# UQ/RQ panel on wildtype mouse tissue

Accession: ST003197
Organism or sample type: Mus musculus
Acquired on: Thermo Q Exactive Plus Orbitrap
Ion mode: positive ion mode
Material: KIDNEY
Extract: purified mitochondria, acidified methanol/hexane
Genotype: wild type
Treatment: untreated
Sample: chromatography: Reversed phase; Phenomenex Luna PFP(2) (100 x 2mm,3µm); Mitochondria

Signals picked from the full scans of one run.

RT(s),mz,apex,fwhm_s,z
397,868.689,1.3e5,15,-
397,880.753,5.3e4,11,-
397,679.485,4.0e4,266,-
397,794.619,3.5e4,18,-
398,935.684,7.1e4,13,1
398,841.676,1.2e5,9,1
400,840.699,6.4e4,5,-
400,854.577,3.5e4,18,-
400,610.600,5.5e4,9,-
400,936.679,4.2e4,12,1
405,615.584,5.8e4,23,-
405,786.485,1.1e5,11,-
405,971.746,7.8e4,21,1
405,784.596,5.6e4,11,1
406,950.825,1.5e5,20,1
406,794.492,8.9e4,23,1
406,917.735,4.7e4,4,-
406,771.643,4.4e4,12,-
408,714.597,4.1e4,12,1
408,976.845,4.1e4,15,1
409,786.503,1.1e5,7,-
409,920.698,1.1e5,9,1
410,912.810,6.0e4,10,1
410,897.749,3.9e4,17,-
411,917.748,5.7e4,9,-
412,881.701,1.2e5,7,1
412,907.717,1.1e5,8,1
412,862.797,4.8e4,6,-
412,773.425,4.5e4,35,-
413,855.691,6.6e4,6,1
413,787.640,4.0e4,14,-
413,839.714,9.3e4,6,-
414,834.757,1.2e5,6,1
414,665.588,4.0e4,12,-
414,840.701,8.5e4,11,1
414,742.622,6.3e4,12,1
414,774.547,4.5e4,5,-
415,833.584,3.6e4,9,-
416,612.557,6.8e4,6,-
416,692.618,4.2e4,13,1
417,952.835,4.6e4,12,-
418,955.773,1.2e5,22,1
419,612.608,7.7e4,12,-
419,963.716,6.2e4,11,1
421,808.599,5.3e4,18,-
421,899.771,3.8e4,7,-
422,931.771,1.2e5,31,1
422,947.742,7.1e4,15,1
422,773.430,5.2e4,15,-
422,603.530,1.2e5,10,-
423,602.519,8.6e4,7,-
424,628.605,9.4e4,13,-
425,898.740,5.9e4,14,-
427,629.606,3.8e4,15,-
427,796.519,4.7e4,14,-
429,678.480,8.5e4,325,-
429,937.703,5.1e4,25,-
430,810.565,4.7e4,10,1
430,871.705,9.5e4,13,-
432,827.712,1.2e5,10,1
433,843.689,7.2e4,12,1
433,911.687,5.0e4,13,1
433,872.707,3.5e4,9,-
435,608.615,3.9e4,12,-
437,919.718,3.5e4,2,-
438,611.582,5.7e4,32,-
440,957.787,5.4e4,15,1
440,810.587,5.3e4,4,-
440,952.844,4.8e4,11,1
440,774.553,4.5e4,61,-
441,911.710,3.8e4,3,-
443,670.626,5.7e4,31,-
443,914.823,9.8e4,10,1
443,935.736,6.1e4,11,1
445,919.768,1.0e5,9,1
445,911.725,5.9e4,9,1
447,910.731,1.1e5,11,-
447,667.625,5.6e4,20,-
447,796.521,4.8e4,83,1
447,730.560,3.7e4,34,-
448,883.715,1.1e5,11,1
448,795.496,4.0e4,33,-
448,835.601,5.6e4,20,-
448,869.724,5.5e4,7,1
448,611.588,4.9e4,3,-
451,639.611,1.2e5,30,-
451,794.489,6.7e4,26,-
451,648.630,6.4e4,26,1
451,836.769,6.3e4,8,1
451,841.729,5.7e4,8,-
451,654.607,5.4e4,31,-
451,611.578,5.3e4,7,-
454,610.577,1.3e5,44,-
454,694.635,8.3e4,29,1
454,682.634,7.9e4,30,1
454,664.625,7.5e4,30,1
454,636.599,5.0e4,30,-
454,812.501,7.9e4,23,-
456,652.630,3.9e4,30,1
456,794.511,5.5e4,7,-
457,612.611,9.0e4,63,1
459,686.393,5.7e4,40,1
459,635.462,3.9e4,127,-
459,625.401,3.6e4,29,-
459,949.766,1.3e5,8,1
459,965.729,5.9e4,20,1
461,808.596,4.3e4,22,-
461,610.604,3.7e4,6,-
462,604.526,6.1e4,10,-
463,603.532,1.6e5,12,-
464,834.614,7.8e4,60,-
464,794.640,3.6e4,22,1
465,900.744,5.7e4,25,1
465,808.616,4.3e4,3,-
469,879.636,1.1e5,26,-
469,899.738,1.1e5,22,-
469,879.810,4.9e4,16,-
469,836.608,3.9e4,7,-
471,880.637,8.3e4,27,-
471,809.490,3.6e4,18,-
472,852.797,7.4e4,12,-
472,939.714,4.3e4,24,1
472,817.477,3.6e4,9,-
476,913.705,3.7e4,16,1
477,604.614,3.8e4,21,-
478,623.502,4.0e4,41,-
480,820.615,5.3e4,78,-
480,623.514,4.5e4,2,-
481,610.612,4.7e4,12,-
481,615.582,7.0e4,14,-
483,834.597,6.4e4,1,-
483,794.485,5.4e4,3,-
484,921.744,5.2e4,1,-
484,804.578,3.5e4,3,-
484,615.575,6.7e4,1,-
485,814.514,3.9e4,2,-
485,835.617,5.9e4,47,-
485,896.726,4.4e4,10,-
485,820.610,4.4e4,2,-
485,879.610,4.3e4,4,-
486,817.453,4.5e4,14,-
487,804.572,3.5e4,4,-
488,834.627,7.5e4,8,-
488,794.511,5.7e4,8,-
488,610.629,6.5e4,8,1
488,820.615,6.0e4,7,1
488,879.617,3.5e4,4,-
489,738.505,5.4e4,118,-
490,900.750,3.9e4,14,-
490,817.453,4.7e4,8,-
491,774.553,4.1e4,13,-
492,917.846,5.6e4,13,1
492,921.783,8.7e4,8,-
492,937.758,8.4e4,12,1
492,912.749,7.3e4,14,-
492,895.767,1.3e5,10,1
492,869.724,3.6e4,1,-
493,922.789,6.3e4,13,-
493,890.818,1.3e5,14,1
493,911.744,1.1e5,15,-
493,913.739,3.8e4,16,-
493,916.838,8.9e4,13,-
494,730.423,4.2e4,30,-
494,750.529,3.6e4,33,1
494,820.612,4.7e4,4,-
495,892.834,4.2e4,16,1
495,817.477,3.7e4,2,-
495,681.486,9.3e4,111,-
495,808.599,4.0e4,19,-
496,804.572,3.6e4,5,-
496,834.629,7.1e4,2,-
497,865.811,4.5e4,3,-
497,814.541,4.2e4,2,-
498,893.695,4.1e4,34,-
498,869.754,6.3e4,11,1
498,686.391,4.3e4,5,1
499,774.560,3.8e4,2,-
499,864.801,6.4e4,11,-
499,885.730,5.4e4,12,1
499,820.614,5.4e4,5,-
499,817.454,4.7e4,4,-
500,865.807,4.4e4,8,1
500,896.756,5.5e4,4,-
501,615.581,7.8e4,20,-
501,610.616,7.1e4,1,-
502,820.614,5.7e4,2,-
502,920.697,3.9e4,12,-
502,922.728,3.6e4,8,-
502,610.630,7.3e4,25,-
502,688.522,5.2e4,250,1
502,773.425,4.7e4,6,-
503,774.554,4.2e4,14,-
504,835.600,5.0e4,4,-
505,895.719,6.7e4,16,1
505,869.728,3.5e4,2,-
506,750.530,3.6e4,22,-
506,794.508,5.8e4,26,-
507,820.613,5.7e4,57,1
508,658.511,3.7e4,45,-
508,600.471,5.2e4,185,-
508,784.586,4.2e4,101,-
509,896.729,3.5e4,1,-
509,879.604,3.5e4,1,-
509,794.641,3.8e4,1,-
510,730.419,4.4e4,2,-
511,686.391,4.3e4,2,-
511,804.581,3.8e4,9,-
513,893.698,4.4e4,9,1
513,919.708,4.3e4,31,-
513,817.452,4.5e4,2,-
513,686.401,6.1e4,1,1
513,730.423,4.4e4,13,-
513,920.698,3.6e4,7,-
513,650.643,3.6e4,52,-
513,879.609,3.6e4,5,-
513,794.639,4.1e4,5,1
513,977.792,3.7e4,10,1
513,961.821,3.6e4,8,-
513,626.665,3.6e4,14,-
514,835.599,4.0e4,1,-
514,774.562,3.5e4,3,-
515,932.864,6.4e4,16,-
517,686.392,5.2e4,21,-
517,899.754,3.9e4,4,-
517,817.475,3.7e4,2,-
519,746.576,4.0e4,29,-
519,835.622,4.5e4,1,-
519,928.772,4.1e4,15,-
519,642.512,4.7e4,148,-
519,967.757,4.4e4,11,-
522,835.600,4.4e4,3,-
523,817.451,4.5e4,15,-
523,773.429,4.1e4,17,-
524,923.769,4.0e4,9,1
525,746.576,3.6e4,8,-
527,804.578,3.7e4,3,1
528,880.821,3.6e4,1,-
529,884.782,1.4e5,13,1
529,880.833,3.9e4,6,-
530,738.512,3.9e4,1,-
530,880.828,3.6e4,2,-
530,879.614,3.6e4,20,-
531,774.562,3.7e4,9,-
531,901.753,7.0e4,18,-
531,921.726,6.0e4,53,1
531,923.763,4.8e4,12,-
531,941.729,3.5e4,15,-
532,879.822,1.1e5,16,-
532,817.476,4.0e4,3,-
533,774.557,3.8e4,7,-
533,817.452,3.8e4,1,-
535,730.423,4.7e4,16,-
535,686.394,4.6e4,5,-
535,638.610,3.6e4,2,-
537,746.576,3.5e4,6,-
537,610.613,6.3e4,22,-
538,804.574,3.6e4,11,-
540,905.836,3.6e4,1,-
540,893.700,5.5e4,17,-
540,631.639,4.5e4,2,-
540,758.573,3.6e4,106,-
540,905.850,3.6e4,6,-
541,922.729,4.0e4,17,-
542,762.484,3.6e4,2,-
543,820.620,5.2e4,2,-
543,610.615,7.1e4,22,-
544,817.449,4.1e4,2,-
544,738.502,4.0e4,4,-
544,730.421,4.8e4,3,-
544,762.507,4.0e4,2,-
546,686.401,4.1e4,1,-
546,658.511,3.6e4,38,-
547,635.463,4.0e4,50,-
548,774.562,3.5e4,3,-
548,612.612,6.9e4,4,1
548,896.722,4.9e4,47,-
548,817.448,3.9e4,2,-
548,898.752,3.7e4,21,-
548,836.619,4.5e4,47,-
548,686.405,4.5e4,3,-
548,919.710,4.5e4,16,-
548,794.637,3.8e4,27,-
548,804.578,3.8e4,4,-
548,879.610,3.7e4,5,-
548,623.512,6.6e4,71,-
548,686.392,4.8e4,16,-
548,730.424,4.0e4,24,-
548,817.476,3.8e4,9,-
550,641.592,4.0e4,27,-
550,829.545,3.5e4,22,-
550,669.624,8.4e4,26,-
550,640.591,8.0e4,47,-
550,612.617,5.3e4,1,-
550,804.570,4.0e4,9,-
551,794.633,3.6e4,9,1
551,638.614,7.5e4,4,-
552,819.601,3.9e4,2,-
552,638.600,8.3e4,1,-
552,817.450,3.9e4,2,-
553,738.504,4.3e4,32,1
554,696.651,1.6e5,15,-
554,666.637,8.3e4,13,1
554,923.778,4.9e4,10,-
554,631.638,4.3e4,5,-
554,919.696,3.9e4,7,-
555,638.601,8.8e4,3,-
555,918.857,4.3e4,8,-
555,746.579,3.5e4,14,-
555,697.655,8.2e4,13,-
555,639.616,3.7e4,4,-
556,834.498,1.0e5,29,-
556,898.754,3.5e4,12,-
556,879.622,4.9e4,10,-
559,773.435,4.8e4,2,-
559,817.450,4.4e4,4,-
559,631.639,3.8e4,10,-
559,869.705,3.8e4,31,-
559,920.699,3.7e4,51,-
559,919.693,3.6e4,3,-
559,829.552,3.5e4,5,-
559,923.774,4.4e4,3,-
560,919.701,3.5e4,7,-
560,879.613,3.6e4,9,-
560,804.573,3.8e4,10,-
560,834.500,9.9e4,3,-
560,918.860,3.6e4,9,1
561,820.612,5.2e4,2,-
561,610.616,6.6e4,1,-
561,623.512,6.4e4,13,-
562,610.633,7.0e4,2,-
562,834.472,1.0e5,3,-
563,820.618,5.1e4,1,-
564,923.763,4.1e4,19,-
565,610.618,7.1e4,5,-
565,770.494,3.6e4,3,-
566,834.501,1.0e5,5,-
566,732.552,3.6e4,2,-
566,686.391,4.3e4,11,1
566,774.562,3.8e4,2,-
566,610.633,7.5e4,6,-
567,817.450,4.5e4,3,-
568,804.567,3.8e4,1,-
569,834.471,1.0e5,2,-
570,829.548,3.6e4,8,-
570,833.583,5.0e4,108,-
570,804.572,3.9e4,3,-
570,898.758,3.6e4,14,-
570,920.702,3.6e4,10,-
570,893.700,3.9e4,2,-
570,919.706,3.7e4,14,-
571,817.474,3.7e4,5,-
571,610.617,6.9e4,1,-
571,774.557,4.3e4,37,-
573,610.633,6.8e4,2,-
574,834.472,9.6e4,1,-
575,610.633,7.0e4,1,-
575,808.599,4.2e4,1,-
576,817.474,3.9e4,9,-
576,612.612,6.3e4,31,1
577,686.399,4.1e4,6,-
577,773.436,3.8e4,3,-
577,893.696,4.8e4,29,1
577,878.823,3.7e4,20,-
579,610.632,7.4e4,3,-
579,796.523,5.0e4,61,-
579,794.629,4.6e4,16,-
580,610.632,7.6e4,2,1
580,906.858,4.5e4,9,-
580,736.548,6.4e4,156,1
581,625.309,3.7e4,2,-
581,834.497,1.4e5,7,1
581,615.579,1.2e5,51,1
581,642.373,4.9e4,21,-
581,686.394,3.9e4,7,-
581,642.512,3.8e4,24,1
581,616.464,4.9e4,275,1
581,744.484,4.9e4,2,-
581,645.488,3.9e4,4,-
581,879.397,1.0e5,1,1
581,805.575,7.9e4,2,-
581,648.373,7.6e4,1,-
581,784.473,6.0e4,1,-
581,692.399,5.1e4,2,-
581,878.382,3.5e4,2,-
582,771.497,8.5e4,1,-
582,840.579,5.9e4,1,-
582,689.505,5.6e4,1,-
582,694.418,4.5e4,2,-
582,830.566,1.4e5,2,1
582,872.541,8.3e4,1,-
582,905.405,7.9e4,1,1
582,854.585,6.9e4,2,-
582,888.416,4.5e4,1,-
582,657.365,1.3e5,1,-
582,856.580,1.2e5,2,1
582,629.314,7.2e4,1,-
582,701.394,7.1e4,2,1
582,842.595,4.9e4,1,-
582,658.377,4.4e4,2,-
582,864.632,3.5e4,2,-
